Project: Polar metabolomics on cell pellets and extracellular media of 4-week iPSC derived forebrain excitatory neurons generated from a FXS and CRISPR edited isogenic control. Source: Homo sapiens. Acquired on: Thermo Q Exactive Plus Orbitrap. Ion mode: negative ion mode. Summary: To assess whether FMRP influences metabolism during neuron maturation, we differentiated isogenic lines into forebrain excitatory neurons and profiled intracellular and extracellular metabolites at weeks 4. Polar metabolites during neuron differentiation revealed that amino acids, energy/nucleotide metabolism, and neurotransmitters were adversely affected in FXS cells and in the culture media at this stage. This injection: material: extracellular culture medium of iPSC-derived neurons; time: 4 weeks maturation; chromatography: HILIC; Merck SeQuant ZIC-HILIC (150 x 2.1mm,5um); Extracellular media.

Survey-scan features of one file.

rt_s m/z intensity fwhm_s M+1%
12 83.024 2.0e7 7 -
16 106.040 9.2e7 10 -
16 83.024 2.5e7 16 -
19 107.035 3.4e7 6 -
29 73.016 3.9e6 47 -
31 106.040 8.5e7 13 -
45 106.040 9.5e7 11 -
45 91.029 1.5e7 49 -
45 105.045 7.3e6 24 10
45 110.035 4.2e6 13 -
52 83.024 2.5e7 13 -
54 106.040 8.5e7 14 -
65 91.029 1.6e7 31 -
65 134.035 9.0e6 46 -
65 105.045 8.4e6 52 8
66 106.040 9.8e7 14 -
71 83.024 2.3e7 7 -
71 100.998 2.7e6 19 -
71 76.987 2.1e6 26 -
81 106.040 8.6e7 26 -
97 83.024 1.7e7 6 -
98 134.035 8.0e6 10 -
107 106.040 8.7e7 6 -
111 106.040 7.6e7 7 -
115 265.148 2.0e6 10 14
117 165.040 2.4e6 14 -
117 239.060 1.7e6 13 -
118 107.035 3.6e7 51 -
118 83.024 2.4e7 20 -
118 91.029 1.6e7 34 -
118 134.035 1.1e7 48 -
118 105.045 8.0e6 16 10
118 86.023 3.3e6 31 -
122 134.046 1.8e6 4 -
124 76.987 2.6e6 11 -
126 937.267 1.5e7 10 43
126 174.980 1.8e6 11 -
127 500.119 1.5e6 7 25
128 468.129 4.6e8 10 22
129 134.046 5.9e6 11 7
129 157.122 2.0e6 13 -
135 143.107 1.8e7 8 9
138 83.024 2.5e7 6 -
138 81.044 4.9e6 53 -
139 121.051 8.0e6 13 -
139 107.043 6.9e6 14 -
139 100.998 3.8e6 10 -
141 76.987 3.8e6 9 -
142 105.045 9.8e6 13 -
142 307.134 2.8e6 7 14
143 106.040 1.2e8 16 -
143 83.024 2.6e7 9 -
143 136.051 8.5e6 16 -
143 155.035 2.7e6 11 -
143 225.089 2.5e6 11 -
143 228.089 2.0e6 10 -
143 199.062 1.7e6 13 -
146 105.045 6.0e6 4 -
148 129.055 7.5e7 7 7
148 115.075 1.9e6 10 -
148 337.116 1.6e6 5 10
149 486.140 4.5e6 5 21
151 106.040 6.7e7 6 -
158 142.040 1.8e6 35 -
158 176.046 1.5e6 35 -
159 106.040 1.3e8 26 -
159 107.035 4.6e7 14 -
159 398.087 4.3e7 39 16
159 83.024 3.3e7 13 -
159 91.029 2.1e7 89 -
159 131.035 1.8e7 35 7
159 134.035 1.3e7 34 -
159 157.051 1.2e7 35 -
159 122.035 1.1e7 35 -
159 136.051 9.2e6 14 7
159 90.008 8.6e6 35 4
159 123.055 8.2e6 171 -
159 107.024 8.2e6 35 6
159 110.035 6.6e6 35 -
159 95.024 6.0e6 35 -
159 162.066 5.2e6 35 -
159 146.035 4.9e6 35 -
159 149.046 4.7e6 35 -
159 160.051 3.9e6 35 -
159 98.023 3.9e6 155 -
159 94.003 3.8e6 35 -
159 117.020 3.7e6 34 -
159 86.023 3.6e6 13 -
159 158.046 3.5e6 35 -
159 120.019 3.1e6 35 -
159 147.030 2.5e6 35 -
159 134.046 2.2e6 41 -
159 118.004 2.1e6 35 -
159 135.067 2.1e6 37 -
159 143.035 1.9e6 35 -
159 164.082 1.8e6 35 -
159 151.050 1.8e6 152 -
159 797.184 1.8e6 37 39
159 121.027 1.7e6 33 -
159 104.024 1.7e6 35 -
159 109.003 1.5e6 34 -
162 164.046 3.2e6 35 -
162 200.094 2.9e6 35 -
162 225.089 2.5e6 13 -
162 228.089 2.4e6 13 12
162 178.061 2.1e6 35 -
162 243.100 1.7e6 3 -
162 239.105 1.6e6 12 -
162 241.084 1.5e6 13 -
168 189.078 4.5e6 35 10
168 177.077 4.4e6 35 -
169 107.035 4.1e7 14 -
169 121.051 8.6e6 35 -
169 136.051 7.6e6 21 -
169 107.043 7.4e6 37 -
169 81.044 5.5e6 37 -
169 204.089 3.3e6 41 -
169 188.057 2.5e6 35 -
169 132.019 2.1e6 34 -
170 82.040 7.2e6 35 -
172 100.998 3.9e6 16 -
173 76.987 4.8e6 16 -
173 73.016 4.2e6 17 -
175 115.039 4.1e6 21 -
183 101.060 1.8e6 18 -
186 353.049 1.3e7 14 18
195 106.040 9.7e7 9 -
197 83.024 2.6e7 7 -
197 82.040 5.6e6 21 -
197 81.044 5.2e6 30 -
199 106.040 1.0e8 13 -
199 107.035 3.9e7 11 -
199 132.056 2.2e7 171 -
199 134.035 1.0e7 16 -
199 148.051 9.6e6 77 -
199 136.051 7.6e6 17 -
199 159.067 7.0e6 90 10
199 163.062 6.4e6 90 -
199 187.062 3.4e6 21 9
199 161.046 3.2e6 21 -
199 190.073 2.4e6 20 -
199 162.078 1.7e6 21 -
210 107.035 4.4e7 16 -
210 145.051 2.1e7 9 -
210 130.040 1.1e7 90 -
210 105.045 1.0e7 131 -
210 134.035 1.0e7 61 -
210 136.051 7.8e6 73 -
210 99.019 6.9e6 142 -
210 107.043 6.2e6 14 -
210 107.024 6.1e6 36 -
210 172.062 4.4e6 9 7
210 173.046 3.8e6 68 7
210 76.987 3.8e6 10 -
210 86.023 3.8e6 100 -
210 119.024 3.6e6 36 -
210 202.073 3.4e6 68 -
210 74.023 3.1e6 161 -
210 94.003 2.8e6 13 -
210 134.071 2.4e6 67 -
210 161.082 2.4e6 68 -
210 159.030 1.9e6 68 -
210 191.057 1.9e6 46 -
210 160.062 1.7e6 36 -
210 203.093 1.6e6 117 -
212 109.039 2.8e7 171 -
212 83.024 2.7e7 31 -
212 82.040 6.0e6 9 -
212 108.019 4.1e6 9 -
214 87.044 8.0e6 23 -
219 106.040 9.0e7 4 -
220 237.089 1.6e6 24 -
220 211.073 1.6e6 34 -
222 107.043 5.6e6 37 -
223 168.066 1.8e6 17 -
224 106.040 9.4e7 7 -
224 91.029 1.5e7 80 -
224 171.067 9.0e6 68 -
224 133.051 8.4e6 90 -
224 186.078 5.7e6 90 -
224 175.062 5.5e6 68 -
224 144.056 4.4e6 60 10
224 198.078 4.1e6 68 -
224 213.089 3.1e6 60 10
224 210.078 2.8e6 94 13
224 184.062 2.5e6 90 -
224 216.089 2.5e6 102 -
224 185.083 2.5e6 68 -
224 183.067 2.4e6 88 -
224 201.078 2.4e6 40 -
224 89.013 2.2e6 68 -
224 174.077 2.2e6 34 -
224 212.094 2.2e6 34 -
224 196.062 2.0e6 95 -
224 156.056 2.0e6 68 -
224 174.066 1.9e6 26 -
224 200.057 1.7e6 26 -
224 205.073 1.6e6 83 -
224 199.062 1.5e6 24 -
224 158.035 1.5e6 40 -
224 191.093 1.5e6 68 -
226 468.130 2.3e6 3 -
226 398.087 1.6e6 3 -
239 106.040 8.7e7 9 -
246 106.040 7.5e7 7 -
250 106.040 9.8e7 9 -
250 83.024 2.2e7 13 -
250 82.040 5.4e6 37 -
260 107.035 3.3e7 10 -
260 155.035 2.1e6 21 -
264 106.040 6.3e7 4 -
267 218.103 2.7e6 24 -
270 107.035 3.8e7 48 -
270 121.051 6.7e6 87 6
270 107.043 5.6e6 23 -
270 76.987 2.6e6 6 -
272 83.024 2.4e7 7 -
272 134.035 9.5e6 9 -
272 148.051 8.7e6 20 -
272 122.035 7.6e6 21 -
272 82.040 5.3e6 67 -
272 81.044 4.8e6 117 -
272 86.023 3.2e6 67 -
272 138.066 3.1e6 11 -
272 100.998 2.4e6 7 -
277 76.987 2.3e6 6 -
279 94.003 2.3e6 6 -
287 105.045 7.0e6 11 -
287 147.044 3.3e6 7 -
290 164.071 1.4e8 13 10
290 351.133 1.9e6 13 18
290 408.142 1.8e6 10 20
290 243.062 1.6e6 13 10
290 338.037 1.5e6 13 8
293 148.051 8.8e6 17 -
293 105.045 7.6e6 6 8
293 108.019 3.3e6 30 -
293 214.073 2.5e6 27 -
293 180.066 2.3e6 11 -
293 165.077 1.5e6 34 -
293 158.071 1.5e6 25 -
294 122.035 8.1e6 45 -
294 169.051 1.5e6 20 -
298 130.040 1.0e7 30 -
298 105.045 7.7e6 24 -
300 89.023 1.8e7 6 -
300 83.024 1.8e7 11 -
300 135.030 4.7e6 16 -
300 99.019 4.4e6 35 -
300 76.987 2.5e6 13 -
300 94.003 1.8e6 28 -
300 328.046 1.5e6 17 16
307 106.040 6.8e7 4 -
307 89.023 4.8e7 13 3
307 148.051 6.3e6 31 -
317 106.040 6.7e7 17 -
318 89.023 1.8e7 7 -
324 107.035 2.6e7 10 -
324 94.979 3.9e6 70 -
328 131.090 2.6e6 17 -
330 237.101 1.7e6 14 -
332 475.191 3.2e7 14 20
332 128.034 2.7e7 15 6
333 237.091 4.3e8 15 8
334 94.979 4.2e6 11 -
334 79.955 2.0e6 13 -
334 238.090 2.3e6 17 -
334 240.090 1.9e6 17 7
335 130.040 6.4e6 8 -
335 235.076 3.1e6 14 -
335 477.185 2.5e6 13 -
335 237.104 2.5e6 15 -
337 237.081 2.2e6 10 -
338 130.086 1.8e8 15 6
338 107.035 4.7e6 4 -
340 83.024 1.6e7 8 3
340 91.029 1.1e7 36 -
340 122.975 4.3e6 18 -
340 99.019 3.4e6 15 -
340 148.043 2.5e6 6 -
340 94.003 1.9e6 6 -
344 130.040 4.0e6 6 -
344 107.043 2.0e6 6 -
345 148.043 4.2e6 10 -
347 203.082 1.9e7 14 11
348 186.113 8.3e6 21 10
348 230.103 6.3e6 17 10
348 497.173 2.5e6 10 20
366 106.040 3.4e7 6 -
374 106.040 5.6e7 14 6
374 132.056 1.4e7 82 -
374 145.051 1.3e7 20 -
374 131.035 8.8e6 11 6
374 120.056 6.6e6 81 -
374 105.045 5.8e6 51 9
374 118.040 5.5e6 26 -
374 92.024 5.5e6 43 5
374 130.040 5.3e6 26 8
374 82.028 5.3e6 58 4
374 136.051 5.2e6 26 7
374 90.008 4.3e6 6 -
374 133.051 4.2e6 27 -
374 124.050 3.8e6 28 5
374 82.040 3.7e6 46 -
374 159.067 3.7e6 26 -
374 123.055 3.6e6 68 7
374 95.024 3.0e6 27 -
374 99.019 2.9e6 67 -
374 93.008 2.9e6 18 -
374 108.019 2.8e6 20 -
374 121.040 2.4e6 33 -
374 116.024 2.1e6 21 -
374 94.003 2.1e6 6 -
374 117.020 1.7e6 11 -
374 150.030 1.5e6 20 -
375 151.025 8.1e6 14 6
381 81.044 2.7e6 14 -
384 105.045 4.0e6 6 -
385 116.071 1.1e8 14 6
386 89.023 2.1e6 11 -
394 306.120 7.8e6 14 13
394 340.104 7.0e6 14 17
395 107.035 2.4e7 20 5
395 109.040 1.4e7 27 -
395 105.045 4.6e6 24 -
396 91.029 9.4e6 30 -
396 134.035 5.9e6 21 -
399 114.055 1.3e8 11 6
399 94.979 8.0e6 61 -
402 213.089 1.6e6 23 -
403 81.044 3.2e6 28 -
403 112.039 1.7e6 26 -
404 383.123 2.6e6 10 18
405 180.066 2.2e7 13 10
405 172.097 4.3e6 18 9
405 354.032 1.5e6 12 13
406 216.088 3.8e6 21 -
410 106.040 4.3e7 6 -
412 107.035 1.9e7 6 -
415 94.979 5.7e6 11 -
419 172.957 2.1e6 55 -
423 107.035 2.7e7 21 5
423 109.039 1.6e7 43 -
423 83.024 1.4e7 24 -
423 145.051 1.3e7 41 -
423 82.028 6.3e6 26 5
423 82.040 3.4e6 44 -
423 108.019 2.8e6 41 -
423 86.023 2.4e6 46 -
423 138.066 1.9e6 43 -
423 111.055 1.8e6 21 -
423 114.018 1.5e6 39 -
429 106.040 5.6e7 6 -
433 132.056 1.4e7 43 8
433 91.029 9.9e6 16 6
433 131.035 8.9e6 41 6
433 157.051 6.5e6 41 7
433 148.051 6.5e6 41 8
433 122.035 6.3e6 41 5
433 120.056 6.1e6 27 -
433 134.035 6.0e6 40 7
433 130.040 6.0e6 41 8
433 118.040 5.9e6 41 7
433 171.067 5.7e6 41 10
433 92.024 5.7e6 41 -
433 133.051 5.5e6 40 7
433 136.051 5.2e6 41 7
433 105.045 5.1e6 43 -
433 121.051 5.1e6 17 6
433 90.008 4.9e6 20 -
433 163.062 4.7e6 41 8
433 159.067 4.4e6 41 9
433 124.050 4.1e6 41 6
433 175.062 3.9e6 41 7
433 150.066 3.8e6 43 -
433 123.055 3.6e6 17 -
433 186.078 3.5e6 43 10
433 107.024 3.4e6 41 -
433 147.067 3.3e6 41 8
433 107.043 3.2e6 41 14
433 189.078 3.0e6 41 10
433 99.019 2.9e6 43 -
433 162.066 2.9e6 43 -
433 121.040 2.9e6 43 -
433 95.024 2.7e6 41 -
433 110.035 2.7e6 41 -
433 187.062 2.6e6 40 10
433 144.056 2.6e6 41 8
433 172.062 2.5e6 41 -
433 177.077 2.4e6 41 -
433 173.046 2.4e6 40 9
433 146.035 2.4e6 40 -
433 198.078 2.3e6 41 10
433 119.024 2.3e6 34 -
433 116.024 2.3e6 36 -
433 149.046 2.3e6 41 -
433 160.051 2.2e6 41 -
433 161.046 2.2e6 41 -
433 202.073 2.2e6 43 9
433 146.071 2.1e6 44 -
